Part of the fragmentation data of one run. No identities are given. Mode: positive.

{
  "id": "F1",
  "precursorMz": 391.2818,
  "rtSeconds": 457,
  "x": [156.063,161.134,187.980,223.058,269.021,271.019,274.218,330.176,339.144,340.301,347.188,351.284,353.153,357.269,369.210,370.206,389.263,391.280],
  "height": [4.6,5.0,5.1,6.2,5.5,4.5,4.2,6.6,7.6,4.5,8.5,6.3,4.7,7.2,5.9,4.4,7.2,100.0]
}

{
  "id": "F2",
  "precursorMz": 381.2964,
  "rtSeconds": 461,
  "x": [135.085,141.091,149.023,167.110,171.102,207.112,213.192,219.095,223.117,223.242,252.082,256.180,293.182,299.208,325.143,354.224,379.260,379.318],
  "height": [45.5,100.0,39.1,34.0,46.2,45.5,39.7,37.8,44.9,37.2,32.7,41.7,50.0,44.2,39.7,33.3,94.2,46.8]
}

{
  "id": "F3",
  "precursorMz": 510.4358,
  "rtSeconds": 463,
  "x": [89.059,97.095,118.080,133.086,149.127,177.115,212.142,279.219,283.177,299.274,299.314,311.238,394.284,493.354,493.406,494.419,494.452,495.407],
  "height": [13.0,10.2,8.6,21.6,11.7,24.7,12.2,10.0,19.2,9.5,12.3,12.5,10.1,42.3,100.0,35.1,14.5,9.6]
}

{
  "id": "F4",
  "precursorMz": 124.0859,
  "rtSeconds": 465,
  "x": [115.968,124.088],
  "height": [11.2,100.0]
}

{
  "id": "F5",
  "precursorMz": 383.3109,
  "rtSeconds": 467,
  "x": [99.080,109.062,127.068,137.050,170.990,198.183,211.106,223.213,338.331,339.343,381.290,383.308],
  "height": [1.0,0.9,0.6,0.7,0.7,0.8,0.7,0.7,2.5,0.6,14.6,100.0]
}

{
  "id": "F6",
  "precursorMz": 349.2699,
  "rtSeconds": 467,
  "x": [119.091,125.079,125.095,135.108,163.079,189.171,199.149,255.142,255.170,269.224,287.227,306.245,308.225,321.305,331.229,347.173,347.251,349.269],
  "height": [1.9,2.3,1.6,2.1,2.3,1.9,2.1,2.5,1.8,1.6,1.8,4.0,2.6,1.7,1.8,1.7,15.1,100.0]
}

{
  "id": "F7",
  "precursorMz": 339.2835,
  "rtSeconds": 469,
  "x": [109.090,111.041,123.128,183.123,191.101,207.181,209.071,243.131,251.275,259.217,261.105,293.202,293.249,307.256,307.292,337.102,337.227,339.281],
  "height": [19.9,16.7,15.3,17.2,19.4,19.4,15.6,19.9,14.5,15.3,17.2,15.1,14.2,52.7,14.8,56.7,18.0,100.0]
}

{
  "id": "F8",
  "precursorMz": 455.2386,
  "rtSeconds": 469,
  "x": [109.104,111.082,145.105,149.057,154.128,189.163,191.171,192.196,203.173,207.132,214.146,452.356,453.184,453.266,453.301,453.330,453.404,455.234],
  "height": [18.0,15.2,17.7,10.9,20.8,14.7,19.8,13.6,10.9,10.6,14.5,16.3,13.3,17.1,10.9,18.0,14.2,100.0]
}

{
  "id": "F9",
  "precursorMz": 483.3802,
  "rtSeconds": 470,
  "x": [131.099,157.089,165.056,229.156,257.239,259.140,281.201,299.269,312.265,313.254,351.181,383.207,443.179,443.303,481.154,481.237,481.290,481.363],
  "height": [4.4,5.8,4.1,4.7,4.6,7.3,4.7,4.8,4.6,4.5,5.0,6.1,4.2,4.6,4.7,4.2,8.2,100.0]
}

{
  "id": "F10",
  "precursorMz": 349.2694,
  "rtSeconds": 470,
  "x": [149.028,161.128,181.085,211.140,229.132,254.241,258.180,278.052,291.121,306.267,319.143,331.246,347.254,347.265,349.266],
  "height": [4.3,4.9,3.8,2.9,3.0,1.9,1.5,3.5,2.5,2.5,3.3,3.2,6.6,7.5,100.0]
}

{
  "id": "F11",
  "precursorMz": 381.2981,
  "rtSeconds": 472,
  "x": [97.062,109.055,112.101,123.123,125.103,127.066,129.088,152.039,156.171,163.150,164.077,223.209,251.107,301.292,365.294,365.321,379.232,381.293],
  "height": [5.6,4.7,4.0,4.3,7.4,5.4,3.6,4.5,3.8,4.4,3.9,13.2,4.1,6.3,11.9,8.7,4.5,100.0]
}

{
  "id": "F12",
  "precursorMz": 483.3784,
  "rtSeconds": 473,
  "x": [98.107,109.063,113.062,143.085,181.080,184.136,200.988,220.107,224.121,247.242,265.105,281.153,481.365,483.375],
  "height": [6.8,4.9,4.0,5.5,6.8,4.9,4.6,4.9,5.4,4.0,4.3,5.9,100.0,57.5]
}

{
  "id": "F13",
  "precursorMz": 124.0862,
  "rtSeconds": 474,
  "x": [123.090,123.964,124.038,124.087],
  "height": [5.5,13.5,9.8,100.0]
}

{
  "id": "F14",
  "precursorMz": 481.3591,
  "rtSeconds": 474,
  "x": [109.096,113.056,123.051,137.129,167.111,173.083,179.106,207.140,209.097,231.025,275.134,280.264,298.284,342.260,435.355,463.401,479.348,481.359],
  "height": [5.1,4.4,4.5,4.8,4.6,5.0,3.9,5.7,4.5,4.1,4.4,5.4,4.1,3.9,4.8,4.1,17.2,100.0]
}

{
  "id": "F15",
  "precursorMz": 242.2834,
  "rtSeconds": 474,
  "x": [97.102,118.076,123.124,167.108,177.163,215.193,216.202,225.184,233.181,233.218,242.280],
  "height": [9.7,3.2,13.8,9.5,10.6,28.5,6.3,11.3,2.7,10.6,100.0]
}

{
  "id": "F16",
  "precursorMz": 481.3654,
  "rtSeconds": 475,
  "x": [85.037,139.078,149.136,200.200,216.119,223.061,242.203,254.289,263.230,264.164,330.299,397.324,462.445,463.356,479.224,479.291,479.339,481.361],
  "height": [6.4,4.9,6.8,5.8,4.6,5.1,5.7,4.7,5.0,5.5,4.8,5.2,4.8,4.7,4.6,7.0,9.9,100.0]
}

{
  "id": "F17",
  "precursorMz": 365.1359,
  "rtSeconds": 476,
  "x": [86.095,126.035,156.975,180.121,243.093,253.102,281.101,283.265,301.060,315.223,337.237,347.328,363.305,365.138],
  "height": [3.4,4.6,1.3,8.2,6.7,3.9,6.0,2.1,6.4,1.9,7.4,8.6,8.1,100.0]
}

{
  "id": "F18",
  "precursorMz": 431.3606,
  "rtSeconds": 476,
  "x": [173.127,180.147,189.003,213.153,217.193,230.034,309.280,363.244,383.347,396.370,413.314,413.350,413.372,414.348,414.384,415.275,429.256,431.365],
  "height": [5.6,6.0,5.5,5.6,5.7,6.6,5.1,7.4,6.8,6.2,5.4,16.3,16.7,8.2,26.3,5.1,100.0,5.2]
}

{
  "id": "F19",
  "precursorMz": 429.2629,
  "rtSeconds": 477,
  "x": [93.068,138.125,159.111,181.115,215.170,269.052,276.205,279.146,303.271,319.225,351.252,365.174,395.374,413.374,413.404,427.248,427.302,429.264],
  "height": [4.0,3.9,4.5,4.8,4.5,3.7,5.5,4.5,4.1,3.8,4.2,4.1,6.8,6.8,10.5,5.0,6.0,100.0]
}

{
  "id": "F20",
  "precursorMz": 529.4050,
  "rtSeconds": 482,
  "x": [85.105,109.064,124.075,168.188,175.135,183.100,200.094,209.078,217.096,217.197,235.129,244.133,246.106,248.134,305.211,341.304,527.406,529.401],
  "height": [4.2,4.1,3.9,4.5,4.6,7.2,6.7,4.0,5.6,5.7,4.7,4.1,4.2,4.1,4.9,6.2,7.6,100.0]
}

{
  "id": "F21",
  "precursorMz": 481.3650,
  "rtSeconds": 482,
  "x": [97.032,97.067,129.050,163.116,167.071,239.092,239.150,240.237,243.228,363.175,419.251,463.387,463.420,464.421,479.263,479.333,479.362,481.364],
  "height": [7.9,7.4,7.7,8.9,10.1,9.1,9.9,8.1,9.9,9.3,8.5,9.9,9.8,8.9,15.3,17.1,13.9,100.0]
}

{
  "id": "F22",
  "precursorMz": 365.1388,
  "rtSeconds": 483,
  "x": [95.086,101.095,149.022,150.024,150.089,175.134,185.151,209.089,243.110,245.228,263.125,265.244,267.203,331.340,337.211,363.254,363.287,365.135],
  "height": [6.4,8.6,15.6,5.7,8.9,8.4,6.5,7.7,6.3,8.5,5.7,8.0,6.4,8.5,6.1,25.4,32.1,100.0]
}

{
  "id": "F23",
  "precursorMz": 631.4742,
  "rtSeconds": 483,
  "x": [135.115,157.082,174.131,200.111,233.103,267.155,307.155,308.098,351.142,387.231,440.227,557.410,592.473,628.412,629.394,629.431,629.505,631.472],
  "height": [2.7,2.9,2.7,2.9,2.8,3.2,2.8,2.9,3.2,2.6,3.2,2.5,2.5,2.7,2.7,6.2,3.5,100.0]
}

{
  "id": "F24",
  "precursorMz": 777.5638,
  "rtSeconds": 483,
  "x": [105.071,193.129,212.155,243.939,327.181,379.168,429.949,441.360,517.337,693.999,736.048,773.641,774.483,774.510,775.466,775.500,775.548,777.570],
  "height": [2.3,2.9,2.5,2.9,2.2,2.3,2.4,2.2,2.5,6.5,6.5,3.7,2.5,2.9,3.7,4.2,7.1,100.0]
}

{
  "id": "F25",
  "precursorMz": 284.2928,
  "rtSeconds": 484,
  "x": [83.082,85.064,101.058,103.070,113.133,137.130,150.134,187.161,187.236,194.162,219.173,242.275,243.227,244.232,265.182,267.119,267.184,267.261],
  "height": [50.3,46.3,22.1,36.2,34.2,46.3,28.9,36.9,38.9,34.9,24.8,67.1,100.0,64.5,38.3,22.8,40.9,47.0]
}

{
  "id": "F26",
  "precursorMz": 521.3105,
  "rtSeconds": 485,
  "x": [441.353,442.359,519.369],
  "height": [100.0,27.1,13.1]
}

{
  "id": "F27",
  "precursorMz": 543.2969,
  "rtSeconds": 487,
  "x": [95.049,114.100,133.102,134.090,167.105,243.085,243.126,325.200,358.078,420.301,439.333,440.341,463.386,540.395,540.808,540.855,541.364,543.290],
  "height": [4.5,6.0,6.8,4.9,6.1,6.6,5.7,5.3,7.2,5.3,6.1,5.3,6.3,4.9,4.5,5.7,33.4,100.0]
}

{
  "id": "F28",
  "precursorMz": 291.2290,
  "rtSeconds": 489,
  "x": [121.059,211.147,233.084,273.183,273.260,289.152,291.232],
  "height": [21.3,10.6,13.7,13.3,20.9,18.2,100.0]
}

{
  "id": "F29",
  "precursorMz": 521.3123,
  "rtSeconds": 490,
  "x": [127.113,133.107,175.128,221.228,238.153,241.112,263.193,271.255,286.237,291.129,375.210,421.220,441.353,442.350,443.357,506.461,518.391,519.373],
  "height": [5.5,5.6,5.0,6.1,5.6,6.1,4.7,9.4,5.2,4.5,6.5,5.0,100.0,36.1,8.1,5.9,8.1,27.1]
}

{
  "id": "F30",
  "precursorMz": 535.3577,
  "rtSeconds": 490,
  "x": [93.069,97.104,99.115,103.075,109.107,125.094,165.164,219.211,223.072,223.206,227.213,237.211,269.246,277.220,282.272,385.292,533.371,533.423],
  "height": [11.0,13.2,10.6,10.4,20.8,14.8,12.4,11.5,11.2,10.4,11.6,14.8,100.0,11.0,15.9,12.4,31.3,15.9]
}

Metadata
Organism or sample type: Homo sapiens
MS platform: maXis
Study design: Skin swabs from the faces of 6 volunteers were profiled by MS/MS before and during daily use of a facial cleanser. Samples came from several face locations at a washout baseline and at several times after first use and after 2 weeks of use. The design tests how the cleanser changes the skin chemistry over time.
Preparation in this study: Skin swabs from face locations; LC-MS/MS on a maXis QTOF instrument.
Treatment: no cleanser (washout, water only)
Time: end of washout, week 4
Material: facial skin swab
Dataset: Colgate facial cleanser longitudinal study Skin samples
